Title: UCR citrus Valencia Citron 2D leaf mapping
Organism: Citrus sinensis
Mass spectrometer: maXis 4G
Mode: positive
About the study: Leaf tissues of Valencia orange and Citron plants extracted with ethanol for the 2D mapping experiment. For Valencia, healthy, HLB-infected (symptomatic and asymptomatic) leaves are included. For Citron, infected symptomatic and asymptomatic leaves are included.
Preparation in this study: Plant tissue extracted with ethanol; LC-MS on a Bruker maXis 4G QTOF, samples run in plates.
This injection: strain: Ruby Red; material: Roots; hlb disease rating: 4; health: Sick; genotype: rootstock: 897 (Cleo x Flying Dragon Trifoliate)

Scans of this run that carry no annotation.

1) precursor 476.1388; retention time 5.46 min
476.140 39
380.110 59
371.106 96
303.052 34
269.078 300
266.070 128
257.066 46
252.071 100
251.068 999
230.089 95
229.086 711
187.038 49
175.040 80

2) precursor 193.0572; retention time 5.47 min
193.058 248
184.055 186
183.052 87
179.054 164
172.015 93
170.979 99
170.204 96
170.043 999
161.196 112
161.035 310
160.019 96
157.059 90
152.030 164
130.019 115

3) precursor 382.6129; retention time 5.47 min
380.112 527
372.104 199
371.104 999
362.099 135
322.071 130
303.051 293
285.046 101
275.075 544
266.071 679
257.067 261
229.082 173
211.076 131
175.040 159
170.043 108

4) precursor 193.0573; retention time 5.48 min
193.058 718
186.955 103
182.049 124
173.039 103
170.960 106
170.043 803
161.034 999
160.017 196
156.046 113
155.088 120
152.027 299
135.039 127
106.024 106
85.061 113

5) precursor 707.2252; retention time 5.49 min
480.152 95
479.150 250
477.149 33
476.143 160
371.103 104
275.075 52
270.077 49
269.078 252
266.077 34
257.065 81
252.074 149
251.068 999

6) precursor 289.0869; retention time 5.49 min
275.077 999
275.040 104
266.073 792
257.070 348
251.065 434
248.060 207
230.090 143
229.086 710
187.041 109
185.062 113
175.038 163
161.042 155
155.085 106
138.038 113

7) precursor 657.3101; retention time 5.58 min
657.308 999
654.757 52
654.391 44
652.871 54
474.248 44
465.098 45
453.213 70
435.239 50
424.869 44
413.177 212
339.127 54
246.144 47
149.058 54
80.947 50

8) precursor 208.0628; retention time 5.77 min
208.061 519
205.045 214
201.053 154
200.040 227
198.061 141
194.056 999
185.049 948
184.974 184
183.085 137
178.824 129
176.039 150
170.027 146
160.030 124
147.085 124

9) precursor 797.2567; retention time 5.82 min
540.172 112
539.168 326
536.159 44
300.093 41
299.088 307
282.081 170
281.079 999

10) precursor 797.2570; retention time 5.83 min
540.169 119
539.167 278
539.088 45
466.820 31
302.684 31
300.096 34
299.090 290
299.053 35
282.087 104
281.078 999
281.037 67
280.938 34
171.075 32

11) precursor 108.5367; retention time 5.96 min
98.511 999
97.012 73
96.009 167
87.003 313

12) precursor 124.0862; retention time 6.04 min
124.088 999
114.965 91
91.952 78

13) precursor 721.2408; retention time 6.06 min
610.530 31
481.155 55
480.145 322
479.146 999
479.010 40
285.115 34
251.068 163
215.066 35

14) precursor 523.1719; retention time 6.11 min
507.491 53
299.091 88
283.083 49
281.079 216
266.087 171
265.083 999

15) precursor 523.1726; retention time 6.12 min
507.500 108
498.484 168
464.131 71
463.077 53
424.884 83
400.107 53
299.096 124
281.080 180
272.994 65
272.055 95
266.089 180
265.082 999
251.067 87
214.992 53

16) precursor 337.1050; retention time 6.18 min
337.107 999
335.226 76
335.151 64
326.841 59
313.963 76
310.063 59
278.036 62
264.783 98
259.018 98
238.055 81
237.963 62
206.888 95
136.008 62
119.086 56

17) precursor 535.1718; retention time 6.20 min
535.173 999
502.581 72
488.598 77
450.069 55
362.182 57
337.097 59
331.051 55
318.214 55
308.104 166
307.091 397
307.048 68
305.163 79
295.933 55
251.064 85

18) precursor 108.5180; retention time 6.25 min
106.518 179
98.512 999
97.515 51
96.514 85
96.009 209
87.005 312

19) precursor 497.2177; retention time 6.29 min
497.210 731
495.138 999
477.130 244
437.200 418
393.206 325
377.143 390
359.134 889
352.169 305
279.172 235
272.060 280
245.099 305
175.076 317
171.081 898
143.085 593

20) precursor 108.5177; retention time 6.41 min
99.016 200
96.009 999
95.033 283
95.012 233
87.002 741
86.002 291
78.000 191

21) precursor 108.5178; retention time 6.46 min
106.013 182
104.036 272
96.012 840
87.003 999

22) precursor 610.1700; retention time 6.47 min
610.172 999
490.105 80
341.124 62
339.109 101
338.104 120
310.107 144
281.157 60
273.068 81
250.101 66
233.084 66
231.985 64
219.067 76
209.130 58
140.059 56

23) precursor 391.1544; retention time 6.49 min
391.154 999
389.354 126
377.156 80
350.891 86
318.189 80
305.060 108
303.085 101
299.046 86
267.100 108
241.080 80
229.113 98
203.031 86
189.056 105
131.052 114

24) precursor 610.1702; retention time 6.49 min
610.167 999
339.119 116
338.103 283
337.105 56
323.091 58
311.115 58
310.108 340
292.096 93
274.068 48
273.061 242
272.061 158
244.059 54
219.066 48
203.032 54

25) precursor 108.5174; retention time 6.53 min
97.028 383
96.011 366
87.005 999
85.005 450

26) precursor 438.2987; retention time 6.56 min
438.302 999
415.840 120
407.500 120
398.391 130
395.255 652
372.245 106
371.176 106
370.279 111
327.148 106
271.177 130
173.023 273
145.068 162
142.071 143
98.985 153

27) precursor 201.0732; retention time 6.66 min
201.072 408
199.075 100
197.063 84
193.798 80
190.087 103
187.065 328
178.054 999
176.970 122
169.052 401
165.092 90
159.041 90
147.961 77
146.965 154
128.948 93

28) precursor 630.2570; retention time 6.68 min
509.202 170
508.706 743
508.201 656
406.665 131
404.654 187
404.156 343
403.079 91
396.162 81
395.653 585
395.151 999
365.089 96
291.104 780
282.105 303
229.086 195

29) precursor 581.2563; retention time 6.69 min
581.257 999
579.263 53
470.693 31
410.667 26
395.178 68
355.140 41
339.123 46
338.112 103
337.104 346
337.038 28
323.203 27
209.076 24
187.106 47
171.045 23

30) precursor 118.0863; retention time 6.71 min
118.086 999
76.324 107

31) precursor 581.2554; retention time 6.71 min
581.258 999
579.240 56
558.502 35
469.882 35
435.200 79
395.161 35
355.140 72
339.274 34
338.098 42
337.105 225
213.160 38
213.074 48
188.102 45
169.050 38

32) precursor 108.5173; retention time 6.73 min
105.015 999
87.003 413
86.981 253

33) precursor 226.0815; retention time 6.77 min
222.052 191
214.057 999
212.072 420
187.033 214
185.049 229
179.083 282
176.037 214
163.966 206
159.017 221
143.988 198
141.987 313
139.987 191
132.870 206
115.978 229

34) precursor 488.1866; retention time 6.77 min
488.186 999
472.194 41
471.178 49
369.425 32
369.108 40
359.141 65
350.127 299
342.119 42
341.124 526
332.119 80
313.144 54
305.074 34
259.097 33
173.079 50

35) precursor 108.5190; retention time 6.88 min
105.032 209
96.007 544
87.992 107
87.005 999

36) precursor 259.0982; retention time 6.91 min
259.099 999
244.069 77
243.063 54
232.050 62
229.091 73
229.048 254
227.066 58
226.060 58
223.044 58
201.056 75
197.054 56
172.037 56
154.939 56
121.105 56

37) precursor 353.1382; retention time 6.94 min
353.134 644
338.087 68
251.092 98
234.085 133
233.081 999
215.069 115
203.032 55
190.062 134
181.052 61
179.035 77
175.041 76
174.065 59
155.047 73
145.063 50

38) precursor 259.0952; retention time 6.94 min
259.092 999
237.936 88
235.056 88
229.048 270
229.012 94
227.069 131
214.055 358
203.036 137
201.070 106
187.077 106
187.053 106
174.984 109
172.037 85
163.035 103

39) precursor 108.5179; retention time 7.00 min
106.010 320
96.009 666
95.014 384
87.005 999

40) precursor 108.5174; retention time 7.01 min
96.008 853
95.013 235
87.101 204
87.004 999

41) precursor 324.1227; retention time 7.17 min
324.119 999
322.285 97
309.096 178
308.125 97
307.125 113
295.074 93
282.288 97
282.082 97
281.072 202
270.076 186
268.062 97
252.061 89
251.056 85
135.008 129

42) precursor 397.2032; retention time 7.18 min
397.201 999
395.104 68
394.100 73
349.060 120
347.091 73
341.146 73
340.212 87
329.137 89
313.106 84
275.091 91
264.119 129
261.940 84
231.061 145
176.043 70

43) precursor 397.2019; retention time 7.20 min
397.199 999
379.264 97
358.853 106
337.014 146
331.952 122
329.140 118
314.137 106
269.084 142
245.080 150
216.919 97
215.037 114
205.120 134
190.956 97
176.041 114

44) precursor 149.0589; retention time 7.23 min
149.061 999
146.028 184
134.941 107
130.012 132
128.027 136

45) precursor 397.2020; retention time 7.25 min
397.199 999
331.047 33
330.867 32
329.142 43
317.139 49
313.114 36
312.132 32
311.130 102
285.117 44
275.088 151
263.101 32
245.080 37
204.978 33
191.033 34

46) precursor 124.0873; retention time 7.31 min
124.087 999
84.952 33

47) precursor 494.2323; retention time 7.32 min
494.229 999
476.219 345
436.198 177
422.183 203
381.135 132
262.157 132
260.142 153
248.143 174
246.130 124
225.145 140
223.111 137
213.058 158
208.113 221
184.107 124

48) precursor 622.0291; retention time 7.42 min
622.029 999
609.671 36
558.039 33
557.988 35
540.006 103
496.823 41
482.140 55
477.998 63
371.977 48
297.086 33
289.943 74
284.163 48
184.115 36
154.022 34

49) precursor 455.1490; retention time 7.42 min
455.149 999
361.070 133
293.117 67
282.953 53
282.125 77
281.118 193
267.104 107
227.073 69
216.070 95
215.070 393
201.058 73
187.037 67
175.037 281
159.045 60

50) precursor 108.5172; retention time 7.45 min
103.008 132
96.010 999
95.014 229
87.003 243

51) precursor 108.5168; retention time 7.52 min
106.511 101
99.012 31
98.512 999
97.512 120
96.011 73
89.507 56
87.004 98

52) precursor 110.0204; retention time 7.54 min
110.017 128
108.020 105
106.012 279
100.008 192
99.012 436
98.856 139
98.013 488
97.011 296
96.010 668
90.982 93
88.022 192
87.004 999
86.007 145
77.013 145

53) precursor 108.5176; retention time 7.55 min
98.008 154
96.010 999
95.015 234
87.006 441

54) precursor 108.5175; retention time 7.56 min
96.009 629
88.021 147
87.004 999
86.008 203
85.000 265
79.025 314

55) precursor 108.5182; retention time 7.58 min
105.013 223
99.942 130
87.003 999

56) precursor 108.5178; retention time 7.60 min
98.513 999
98.489 73
97.513 59
97.116 120
96.518 94
96.007 326
87.004 153

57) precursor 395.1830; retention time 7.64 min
395.187 999
393.293 78
368.977 72
349.141 353
338.922 72
331.877 91
330.373 75
297.095 112
281.990 84
236.137 72
179.002 75
170.086 119
145.032 87
135.108 78

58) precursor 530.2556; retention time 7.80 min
486.198 259
485.193 999
377.103 111
284.124 119
283.134 190
268.109 75
256.109 87
255.096 168
243.103 90
215.073 89
203.071 100
190.054 75
189.056 821
131.049 155

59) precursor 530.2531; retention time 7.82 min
486.199 300
485.196 975
309.148 183
283.132 300
269.114 125
245.077 91
230.098 91
229.088 114
217.088 93
203.071 261
190.058 153
189.057 999
159.047 108
131.052 229

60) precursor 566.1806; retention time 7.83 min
566.182 999
536.141 106
508.185 93
426.462 63
354.189 72
339.108 82
338.104 188
323.071 152
320.097 61
310.103 167
284.058 70
229.080 63
197.033 61
156.089 61

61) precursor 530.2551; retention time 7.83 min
528.158 182
487.170 141
486.200 390
485.198 877
339.287 141
283.134 186
273.064 159
259.085 168
255.097 154
203.069 268
190.051 145
189.053 999
118.992 154
115.982 141

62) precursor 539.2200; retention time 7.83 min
539.221 895
521.205 266
498.497 128
427.095 121
353.076 121
346.908 111
309.979 114
280.102 118
274.054 104
272.054 999
244.058 326
233.114 121
201.032 131
177.119 108

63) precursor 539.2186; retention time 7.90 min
539.216 468
522.201 103
521.207 239
507.488 177
498.505 172
274.068 219
273.061 153
272.056 999
252.180 192
250.162 276
247.932 96
245.064 106
244.060 404
234.133 106

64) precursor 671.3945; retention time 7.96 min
350.146 165
349.142 999
345.239 106
328.163 37
327.159 123

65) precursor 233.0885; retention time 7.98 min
222.081 917
221.065 639
220.070 476
219.078 999
210.071 767
209.062 383
204.052 442
202.067 383
190.027 465
183.082 488
139.987 778
119.050 407
113.967 755
112.968 372

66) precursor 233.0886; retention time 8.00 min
231.094 446
230.049 251
225.058 288
221.794 410
221.066 999
220.063 554
219.075 611
216.117 259
215.033 323
212.786 259
210.071 661
192.094 266
165.004 251
97.970 280

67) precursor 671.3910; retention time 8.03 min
350.146 194
349.141 999
346.243 152
345.239 329
327.159 61
243.172 106
125.058 65
81.031 50

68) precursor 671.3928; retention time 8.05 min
351.147 34
350.144 139
349.142 999
347.248 49
346.244 250
346.185 37
345.239 553
327.166 36
243.170 273
163.146 48
125.055 77
81.031 104

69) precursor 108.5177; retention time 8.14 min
98.511 999
97.514 136
96.010 241
89.508 93
87.004 388

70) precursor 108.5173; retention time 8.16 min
104.032 214
98.013 282
96.009 999
87.005 915
86.012 275
77.999 214

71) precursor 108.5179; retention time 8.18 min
105.031 466
105.015 440
87.004 999
77.999 426

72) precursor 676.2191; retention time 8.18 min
676.213 999
556.166 49
508.103 39
404.148 169
389.135 52
376.155 117
356.095 43
346.105 48
339.108 54
338.107 107
323.081 102
310.971 39
270.076 76
259.049 44

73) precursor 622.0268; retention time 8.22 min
622.033 999
619.442 58
619.350 57
540.013 204
421.147 58
405.115 54
340.122 94
311.943 77
309.068 61
269.931 53
267.160 65
266.154 58
265.964 65
95.948 52

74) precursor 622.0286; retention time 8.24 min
622.031 999
619.444 79
540.005 56
477.989 55
418.886 55
366.152 46
351.959 56
340.119 47
338.096 76
322.159 50
321.151 43
282.152 43
250.920 48
244.923 47

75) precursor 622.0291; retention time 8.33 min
622.028 999
620.145 42
619.439 59
540.018 133
476.003 61
455.988 69
434.970 47
409.792 45
393.973 89
349.965 37
291.933 81
288.933 52
287.950 89
217.125 37

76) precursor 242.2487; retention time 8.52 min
242.249 999
203.072 28
201.055 39
200.197 29
198.187 37
189.054 50
176.956 42
175.036 33
155.086 41
131.051 22
102.087 51
95.084 39
93.975 29
88.080 28

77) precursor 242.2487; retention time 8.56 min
242.247 999
229.060 53
223.206 45
215.103 47
215.070 61
201.972 43
201.053 53
199.119 43
189.058 57
166.999 45
145.067 41
131.974 59
127.109 59
113.132 65

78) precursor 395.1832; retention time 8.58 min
393.350 117
369.842 122
352.896 97
350.142 385
349.143 999
349.057 190
335.882 88
308.895 122
211.147 102
173.005 97
166.045 88
151.089 156
136.931 97
121.026 97

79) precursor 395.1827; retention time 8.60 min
393.305 118
393.172 104
377.314 113
365.368 132
354.188 99
351.823 108
349.139 999
321.196 141
307.833 104
232.959 132
174.876 118
166.041 137
151.106 137
84.955 108

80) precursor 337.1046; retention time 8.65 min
337.106 999
332.190 41
327.919 43
317.831 45
317.244 54
308.898 50
296.987 39
243.096 52
243.060 50
238.103 46
170.045 41
149.130 45
125.965 68
121.100 59

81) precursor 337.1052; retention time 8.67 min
337.104 999
335.287 52
335.197 79
335.136 66
315.195 79
312.853 59
284.152 71
280.269 74
263.209 64
240.230 57
155.998 62
140.117 76
116.067 57
112.851 76

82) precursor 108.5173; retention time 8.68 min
105.121 94
102.867 128
99.014 299
96.009 999
87.004 444

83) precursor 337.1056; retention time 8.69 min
337.103 999
330.938 86
308.383 164
308.108 146
301.317 108
299.237 125
294.154 103
272.911 90
175.007 95
170.905 129
153.166 99
137.131 90
85.101 99
84.962 134

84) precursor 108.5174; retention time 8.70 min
99.009 653
98.016 423
96.010 653
87.004 999

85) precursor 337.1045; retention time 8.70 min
337.104 999
335.244 104
330.915 60
319.301 86
313.008 104
311.910 52
304.106 69
295.720 52
279.008 83
276.921 89
247.989 72
215.003 72
152.112 63
114.917 52

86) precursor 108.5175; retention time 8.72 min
98.512 999
97.515 172
85.995 83

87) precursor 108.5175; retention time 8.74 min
106.017 215
98.015 346
96.009 999
87.123 100
87.067 154
87.002 515

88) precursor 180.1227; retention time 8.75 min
178.121 944
177.116 694
169.101 694
168.840 888
153.093 833
150.030 444
128.964 999
114.037 833
81.072 999

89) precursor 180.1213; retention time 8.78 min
178.117 641
169.117 999
165.983 154
160.119 422
152.041 195
148.086 187
123.093 179
122.069 235
96.970 171
83.077 195

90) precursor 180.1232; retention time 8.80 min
178.125 999
169.120 533
162.136 373
160.108 666
139.955 413
137.969 466
135.071 386
126.087 266
97.100 333
95.085 746

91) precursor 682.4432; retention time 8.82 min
405.194 37
404.189 245
403.188 999
403.125 34
303.249 66
302.247 217
